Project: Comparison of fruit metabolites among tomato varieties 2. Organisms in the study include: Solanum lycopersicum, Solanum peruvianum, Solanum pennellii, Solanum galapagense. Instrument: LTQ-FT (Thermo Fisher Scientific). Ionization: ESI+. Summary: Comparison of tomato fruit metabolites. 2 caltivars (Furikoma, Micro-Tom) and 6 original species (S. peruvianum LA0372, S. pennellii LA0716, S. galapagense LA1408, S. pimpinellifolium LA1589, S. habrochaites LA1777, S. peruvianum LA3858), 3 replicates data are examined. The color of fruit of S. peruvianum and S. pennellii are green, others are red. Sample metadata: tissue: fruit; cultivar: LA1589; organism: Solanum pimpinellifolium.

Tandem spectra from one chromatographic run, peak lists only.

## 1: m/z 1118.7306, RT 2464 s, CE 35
419.344|0.093, 429.484|0.313, 524.236|0.107, 609.175|0.251, 610.468|0.241
615.153|0.082, 668.553|0.154, 704.799|0.150, 794.512|0.075, 809.102|0.322
826.293|0.134, 827.474|0.124, 938.716|0.127, 956.133|1.000, 979.757|0.202
989.459|0.263, 998.210|0.090, 1100.384|0.116

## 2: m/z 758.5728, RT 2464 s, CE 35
379.238|0.134, 415.063|0.322, 435.445|0.406, 463.415|0.139, 478.490|0.729
495.376|0.043, 496.293|1.000, 502.335|0.825, 573.395|0.139, 575.438|0.448
617.586|0.056, 643.301|0.081, 688.976|0.243, 740.188|0.137

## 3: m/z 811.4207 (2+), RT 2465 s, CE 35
665.703|0.038, 666.426|0.117, 680.354|0.628, 722.756|0.130, 727.951|0.050
736.779|1.000, 737.574|0.327, 788.346|0.178, 789.034|0.058, 793.611|0.098
802.253|0.049, 995.514|0.039, 1065.441|0.044, 1066.452|0.066, 1164.479|0.080
1165.549|0.204, 1166.500|0.063, 1222.551|0.091

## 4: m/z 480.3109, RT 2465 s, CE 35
339.302|0.889, 419.172|0.074, 462.136|1.000

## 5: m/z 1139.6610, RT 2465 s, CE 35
1010.435|0.043, 1053.641|0.030, 1081.554|1.000, 1082.543|0.032, 1111.561|0.025
1121.567|0.400

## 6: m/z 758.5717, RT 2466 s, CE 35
443.307|0.179, 463.326|0.108, 478.549|0.246, 496.405|0.508, 502.392|1.000
509.156|0.211, 575.612|0.132, 617.496|0.103, 620.475|0.163, 659.386|0.044
730.314|0.056, 740.689|0.048

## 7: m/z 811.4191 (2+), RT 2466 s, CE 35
666.257|0.138, 680.221|0.572, 681.043|0.180, 722.792|0.131, 727.791|0.050
728.432|0.059, 736.754|1.000, 737.494|0.436, 788.537|0.230, 794.135|0.070
995.506|0.051, 1065.526|0.073, 1066.487|0.104, 1164.391|0.120, 1165.494|0.214
1166.509|0.073, 1221.530|0.050, 1222.561|0.091

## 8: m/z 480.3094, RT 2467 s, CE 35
339.309|0.867, 419.158|0.083, 462.099|1.000

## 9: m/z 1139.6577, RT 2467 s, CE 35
1010.492|0.036, 1053.589|0.031, 1081.531|1.000, 1082.646|0.029, 1111.577|0.028
1121.570|0.355

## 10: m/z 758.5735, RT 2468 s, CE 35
306.049|0.037, 325.292|0.109, 395.263|0.054, 467.397|0.236, 478.051|0.196
478.755|0.323, 496.302|1.000, 502.399|0.521, 520.428|0.040, 561.393|0.109
575.273|0.552, 613.412|0.205, 617.497|0.057, 651.059|0.067, 740.501|0.161

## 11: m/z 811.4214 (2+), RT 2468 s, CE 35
666.246|0.144, 680.183|0.539, 680.973|0.179, 722.786|0.115, 723.461|0.045
728.453|0.066, 736.738|1.000, 737.437|0.411, 788.319|0.195, 789.100|0.082
793.426|0.048, 794.110|0.085, 995.417|0.042, 1066.502|0.093, 1164.460|0.070
1165.494|0.198, 1166.582|0.070, 1222.532|0.108

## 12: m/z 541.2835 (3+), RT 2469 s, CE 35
491.346|0.138, 497.875|0.041, 509.660|0.094, 525.676|0.053, 582.736|0.021
679.999|0.054, 736.517|1.000

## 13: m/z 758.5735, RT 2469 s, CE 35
280.813|0.102, 412.373|0.265, 423.478|0.321, 462.357|0.084, 463.225|0.054
478.129|0.324, 496.578|0.163, 502.537|1.000, 520.037|0.171, 527.372|0.341
573.885|0.554, 641.477|0.428, 740.198|0.130

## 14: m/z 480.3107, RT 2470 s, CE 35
265.245|0.024, 339.311|0.965, 419.127|0.089, 462.168|1.000

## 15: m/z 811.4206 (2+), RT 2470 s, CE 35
666.218|0.096, 666.841|0.046, 679.818|0.085, 680.467|0.475, 722.772|0.096
723.522|0.047, 728.568|0.039, 736.760|1.000, 737.448|0.333, 788.497|0.228
793.595|0.099, 802.191|0.044, 1065.434|0.041, 1066.451|0.065, 1164.551|0.063
1165.503|0.151, 1166.459|0.048, 1222.485|0.085

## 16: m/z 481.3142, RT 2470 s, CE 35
339.395|0.102, 420.121|0.079, 463.185|1.000

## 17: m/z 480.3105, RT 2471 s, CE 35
339.295|0.830, 419.062|0.065, 462.154|1.000

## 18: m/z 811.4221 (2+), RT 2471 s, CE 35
666.414|0.123, 680.397|0.553, 722.914|0.105, 723.533|0.048, 728.395|0.042
736.408|0.228, 737.048|1.000, 737.954|0.043, 788.507|0.179, 793.663|0.089
802.076|0.055, 995.503|0.043, 1065.491|0.037, 1066.505|0.055, 1164.483|0.090
1165.498|0.165, 1166.527|0.051, 1222.561|0.076

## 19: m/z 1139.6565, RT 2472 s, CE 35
1010.445|0.029, 1053.638|0.031, 1081.539|1.000, 1082.573|0.026, 1111.595|0.028
1121.552|0.380

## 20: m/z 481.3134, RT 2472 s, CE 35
309.368|0.031, 339.254|0.117, 340.377|0.836, 420.173|0.100, 463.159|1.000

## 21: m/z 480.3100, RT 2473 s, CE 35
308.364|0.021, 339.332|0.820, 419.146|0.076, 462.128|1.000

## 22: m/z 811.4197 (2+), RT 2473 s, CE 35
665.841|0.031, 666.501|0.110, 680.178|0.345, 680.939|0.161, 722.763|0.090
727.749|0.028, 736.907|1.000, 737.985|0.035, 788.511|0.269, 793.609|0.089
801.882|0.034, 1065.475|0.033, 1066.489|0.071, 1067.549|0.027, 1164.501|0.086
1165.564|0.144, 1166.521|0.043, 1222.566|0.050

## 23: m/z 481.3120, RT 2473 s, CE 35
340.309|0.848, 420.065|0.057, 463.224|1.000

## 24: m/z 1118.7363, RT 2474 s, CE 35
348.182|0.061, 429.258|0.182, 531.700|0.105, 577.340|0.049, 610.156|1.000
709.450|0.127, 724.466|0.065, 795.387|0.070, 808.111|0.145, 809.460|0.049
825.736|0.094, 829.980|0.248, 835.392|0.067, 837.788|0.093, 889.853|0.102
989.261|0.101, 1091.993|0.121, 1100.301|0.157

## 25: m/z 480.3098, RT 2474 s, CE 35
308.391|0.022, 339.337|0.942, 419.111|0.087, 462.110|1.000

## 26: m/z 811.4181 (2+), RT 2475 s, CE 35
666.281|0.108, 680.193|0.546, 680.978|0.206, 722.783|0.109, 723.510|0.057
728.110|0.064, 736.749|1.000, 737.516|0.408, 788.543|0.264, 793.626|0.108
801.849|0.042, 1065.404|0.049, 1066.434|0.090, 1164.442|0.083, 1165.461|0.201
1166.498|0.073, 1221.628|0.034, 1222.522|0.107

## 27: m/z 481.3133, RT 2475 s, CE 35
339.400|0.137, 340.381|0.841, 420.156|0.047, 463.205|1.000

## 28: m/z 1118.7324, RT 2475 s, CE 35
429.290|0.057, 430.507|0.294, 448.440|0.084, 609.339|0.248, 610.465|1.000
707.830|0.276, 809.795|0.086, 826.045|0.102, 835.139|0.150, 862.296|0.102
938.503|0.131, 956.363|0.190, 971.333|0.261, 987.656|0.074, 988.876|0.046
1005.882|0.041, 1008.665|0.147, 1048.367|0.125

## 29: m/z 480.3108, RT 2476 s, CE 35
308.276|0.026, 339.339|0.955, 419.105|0.082, 462.151|1.000

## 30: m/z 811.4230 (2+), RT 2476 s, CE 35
666.579|0.152, 680.250|0.480, 680.976|0.171, 722.809|0.139, 723.443|0.050
736.780|1.000, 737.472|0.333, 788.575|0.193, 793.684|0.112, 802.113|0.044
995.405|0.053, 1065.546|0.041, 1066.533|0.066, 1164.473|0.071, 1165.466|0.172
1166.430|0.067, 1221.652|0.054, 1222.605|0.091
